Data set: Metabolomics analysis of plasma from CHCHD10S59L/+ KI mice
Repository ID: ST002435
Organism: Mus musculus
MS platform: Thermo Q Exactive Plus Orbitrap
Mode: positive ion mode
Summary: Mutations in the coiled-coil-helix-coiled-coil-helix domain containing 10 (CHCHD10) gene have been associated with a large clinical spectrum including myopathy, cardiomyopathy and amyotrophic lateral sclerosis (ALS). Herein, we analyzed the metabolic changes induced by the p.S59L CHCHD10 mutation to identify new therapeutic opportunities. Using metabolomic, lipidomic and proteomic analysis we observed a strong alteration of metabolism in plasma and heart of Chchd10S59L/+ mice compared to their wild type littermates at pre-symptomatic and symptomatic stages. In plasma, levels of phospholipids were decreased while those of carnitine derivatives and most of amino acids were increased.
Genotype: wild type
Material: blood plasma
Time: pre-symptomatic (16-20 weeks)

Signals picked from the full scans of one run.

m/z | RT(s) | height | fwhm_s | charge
72.082 | 629 | 5.9e5 | 16 | -
532.304 | 629 | 4.5e5 | 6 | -
533.371 | 629 | 2.6e5 | 3 | 1
112.076 | 630 | 6.7e5 | 27 | -
554.347 | 630 | 2.5e5 | 4 | -
191.103 | 630 | 8.3e5 | 3 | 1
564.295 | 631 | 5.7e5 | 4 | 1
70.066 | 631 | 4.9e5 | 13 | 1
72.045 | 631 | 3.9e5 | 5 | -
119.090 | 631 | 6.2e5 | 40 | -
576.331 | 631 | 6.2e5 | 15 | 1
520.305 | 632 | 2.5e5 | 7 | -
540.369 | 632 | 2.6e5 | 5 | 1
554.339 | 633 | 2.5e5 | 3 | -
522.357 | 635 | 3.4e5 | 10 | -
104.108 | 635 | 7.0e5 | 11 | -
572.298 | 635 | 4.5e5 | 3 | 1
518.326 | 635 | 4.0e5 | 4 | 1
265.155 | 636 | 2.5e5 | 4 | 1
614.311 | 638 | 3.0e5 | 7 | 1
342.141 | 638 | 3.6e5 | 2 | -
497.344 | 639 | 5.6e5 | 4 | 1
520.341 | 639 | 3.7e5 | 4 | -
530.349 | 639 | 2.6e5 | 5 | -
594.342 | 639 | 5.9e5 | 3 | 1
549.303 | 639 | 7.4e5 | 4 | -
130.050 | 639 | 4.5e5 | 5 | 1
282.280 | 640 | 5.0e5 | 3 | -
170.118 | 640 | 3.7e5 | 8 | -
102.056 | 641 | 5.8e5 | 5 | -
130.050 | 641 | 5.0e5 | 6 | -
722.463 | 641 | 3.4e5 | 4 | 1
86.061 | 641 | 5.5e5 | 5 | -
61.041 | 641 | 4.7e5 | 13 | -
201.124 | 642 | 2.6e5 | 4 | -
83.061 | 643 | 1.1e6 | 21 | -
166.087 | 643 | 6.2e5 | 6 | -
138.055 | 643 | 1.0e6 | 4 | 1
179.005 | 643 | 2.7e5 | 4 | -
566.310 | 644 | 1.7e6 | 4 | 1
112.076 | 644 | 4.8e5 | 2 | 1
511.324 | 645 | 2.6e5 | 8 | -
86.061 | 645 | 6.2e5 | 4 | -
267.664 | 645 | 3.6e5 | 7 | -
510.320 | 645 | 7.6e5 | 10 | -
70.066 | 645 | 4.9e5 | 105 | -
619.447 | 645 | 3.8e5 | 3 | 1
177.107 | 645 | 2.6e5 | 4 | -
574.314 | 646 | 7.3e5 | 5 | 1
198.085 | 646 | 4.2e5 | 3 | -
113.072 | 646 | 4.1e5 | 5 | -
341.317 | 646 | 2.6e5 | 15 | -
143.082 | 646 | 6.0e5 | 4 | -
534.320 | 646 | 6.3e5 | 6 | -
590.287 | 646 | 3.0e5 | 4 | 1
104.108 | 647 | 8.7e5 | 8 | -
187.145 | 647 | 5.8e5 | 5 | 1
450.226 | 647 | 5.5e5 | 4 | 1
436.247 | 647 | 3.8e5 | 6 | -
86.061 | 650 | 7.1e5 | 10 | -
112.076 | 651 | 5.2e5 | 6 | 1
694.432 | 652 | 7.1e5 | 4 | 1
74.097 | 653 | 8.7e5 | 36 | -
146.981 | 653 | 3.9e5 | 29 | -
178.087 | 654 | 2.6e5 | 4 | -
112.076 | 655 | 5.1e5 | 5 | -
185.129 | 655 | 2.5e5 | 5 | -
567.314 | 655 | 4.3e5 | 5 | -
229.119 | 656 | 2.5e5 | 5 | -
104.108 | 656 | 8.8e5 | 9 | 1
680.416 | 659 | 2.5e5 | 3 | 1
482.253 | 660 | 3.4e5 | 3 | -
113.964 | 660 | 4.5e5 | 21 | -
524.300 | 660 | 2.7e5 | 6 | -
556.399 | 660 | 2.4e5 | 3 | 1
229.155 | 661 | 6.0e5 | 37 | -
276.102 | 661 | 9.6e5 | 4 | 1
594.342 | 661 | 7.9e5 | 7 | -
86.061 | 661 | 5.6e5 | 24 | -
616.327 | 661 | 2.4e5 | 6 | -
113.964 | 661 | 5.6e5 | 1 | -
195.123 | 661 | 2.9e5 | 481 | -
159.969 | 662 | 5.6e5 | 351 | -
564.295 | 662 | 1.8e6 | 5 | 1
239.064 | 662 | 8.6e5 | 5 | 1
604.290 | 662 | 3.5e5 | 7 | 1
554.347 | 662 | 3.3e5 | 7 | 1
595.345 | 662 | 2.9e5 | 6 | -
608.322 | 662 | 2.7e5 | 8 | -
83.061 | 662 | 1.1e6 | 16 | -
255.038 | 662 | 7.6e5 | 5 | 1
145.098 | 663 | 5.8e5 | 5 | 1
262.140 | 663 | 5.1e5 | 6 | 1
312.029 | 663 | 3.4e5 | 6 | -
562.086 | 663 | 1.6e6 | 6 | 1
433.158 | 663 | 5.7e5 | 3 | 1
112.076 | 663 | 5.3e5 | 21 | -
173.093 | 663 | 3.6e5 | 7 | -
614.311 | 663 | 3.6e5 | 7 | -
224.012 | 663 | 2.8e5 | 30 | -
102.056 | 663 | 1.6e6 | 6 | 1
143.082 | 663 | 1.6e6 | 5 | 1
144.066 | 663 | 1.2e6 | 174 | -
466.258 | 663 | 5.2e5 | 3 | 1
348.022 | 663 | 2.7e5 | 9 | -
199.072 | 663 | 1.0e6 | 5 | 1
113.964 | 663 | 6.7e5 | 9 | -
149.027 | 663 | 6.5e5 | 5 | -
498.357 | 663 | 5.4e5 | 3 | 1
154.991 | 663 | 5.2e5 | 11 | -
218.080 | 663 | 4.8e5 | 5 | -
496.341 | 664 | 8.6e5 | 9 | 1
215.067 | 664 | 2.8e5 | 5 | -
141.959 | 664 | 1.5e6 | 185 | 1
476.242 | 664 | 4.1e5 | 3 | 1
130.967 | 664 | 2.7e5 | 22 | -
708.041 | 664 | 4.7e5 | 8 | 1
303.024 | 664 | 4.7e5 | 9 | 1
300.025 | 664 | 3.7e5 | 7 | -
345.022 | 664 | 3.0e5 | 8 | -
381.987 | 664 | 2.6e5 | 3 | -
566.311 | 665 | 2.0e6 | 7 | 1
293.099 | 665 | 1.2e6 | 5 | -
691.014 | 665 | 1.1e6 | 9 | 1
309.130 | 665 | 4.5e5 | 18 | -
551.319 | 665 | 3.3e5 | 5 | -
131.082 | 665 | 2.7e5 | 3 | -
736.442 | 665 | 2.5e5 | 3 | -
159.077 | 665 | 8.2e5 | 4 | -
598.337 | 665 | 6.8e5 | 8 | 1
442.972 | 665 | 2.9e5 | 21 | -
128.951 | 666 | 3.7e5 | 327 | -
470.253 | 666 | 3.6e5 | 3 | 1
524.373 | 666 | 2.9e5 | 1 | -
325.249 | 667 | 1.2e6 | 1 | 1
296.259 | 667 | 9.9e5 | 6 | 1
170.118 | 667 | 8.3e5 | 1 | -
97.040 | 667 | 3.2e5 | 2 | -
81.046 | 667 | 3.1e5 | 4 | -
280.264 | 667 | 3.0e5 | 7 | -
303.884 | 667 | 2.8e5 | 1 | -
294.244 | 667 | 2.4e5 | 1 | -
132.077 | 667 | 3.5e5 | 8 | -
474.227 | 667 | 3.5e5 | 4 | 1
486.962 | 668 | 3.0e5 | 21 | 1
440.242 | 668 | 2.9e5 | 4 | -
367.993 | 669 | 3.0e5 | 60 | -
680.416 | 669 | 4.2e5 | 5 | 1
593.330 | 669 | 3.7e5 | 6 | -
568.326 | 670 | 1.7e6 | 7 | 1
480.237 | 670 | 3.2e5 | 3 | 1
652.384 | 671 | 6.3e5 | 3 | 1
384.216 | 671 | 1.0e6 | 3 | 1
464.242 | 671 | 3.9e5 | 3 | 1
591.314 | 674 | 4.0e5 | 13 | -
584.321 | 674 | 3.8e5 | 7 | 1
148.043 | 675 | 1.1e6 | 4 | 1
638.369 | 675 | 4.8e5 | 3 | 1
590.311 | 675 | 1.3e6 | 14 | -
450.227 | 675 | 3.1e5 | 3 | 1
454.221 | 678 | 4.5e5 | 7 | 1
452.242 | 678 | 3.7e5 | 4 | 1
508.305 | 678 | 2.5e5 | 7 | 1
638.369 | 680 | 3.6e5 | 3 | 1
309.193 | 681 | 7.1e5 | 4 | 1
440.242 | 682 | 1.6e6 | 4 | 1
480.237 | 682 | 1.6e6 | 3 | 1
694.395 | 682 | 3.8e5 | 3 | 1
198.088 | 682 | 3.3e5 | 4 | -
170.118 | 683 | 3.5e5 | 4 | -
303.885 | 683 | 2.9e5 | 1 | -
200.973 | 683 | 2.7e5 | 10 | -
112.076 | 684 | 5.1e5 | 6 | -
438.226 | 684 | 3.1e5 | 4 | 1
606.306 | 684 | 2.7e5 | 24 | -
144.102 | 685 | 1.4e6 | 4 | 1
119.090 | 685 | 4.9e5 | 49 | -
532.305 | 686 | 6.9e5 | 3 | 1
492.237 | 686 | 2.6e5 | 3 | 1
590.310 | 687 | 5.0e5 | 5 | 1
509.336 | 687 | 4.8e5 | 3 | 1
309.130 | 687 | 5.4e5 | 5 | 1
146.981 | 687 | 5.2e5 | 49 | -
235.093 | 688 | 1.1e6 | 3 | 1
160.061 | 688 | 8.2e5 | 3 | 1
113.964 | 688 | 6.1e5 | 72 | -
592.326 | 688 | 5.5e5 | 4 | 1
622.301 | 688 | 3.4e5 | 8 | 1
229.119 | 688 | 7.0e5 | 5 | 1
132.066 | 688 | 4.9e5 | 5 | -
143.082 | 688 | 2.9e5 | 6 | -
442.221 | 688 | 4.1e5 | 3 | 1
124.087 | 688 | 3.1e5 | 88 | -
370.200 | 689 | 3.0e5 | 3 | 1
112.076 | 689 | 5.2e5 | 6 | -
439.221 | 689 | 2.9e5 | 3 | 1
480.237 | 690 | 5.2e5 | 4 | 1
550.315 | 690 | 5.1e5 | 5 | 1
132.077 | 690 | 3.5e5 | 7 | -
466.221 | 691 | 4.5e5 | 6 | -
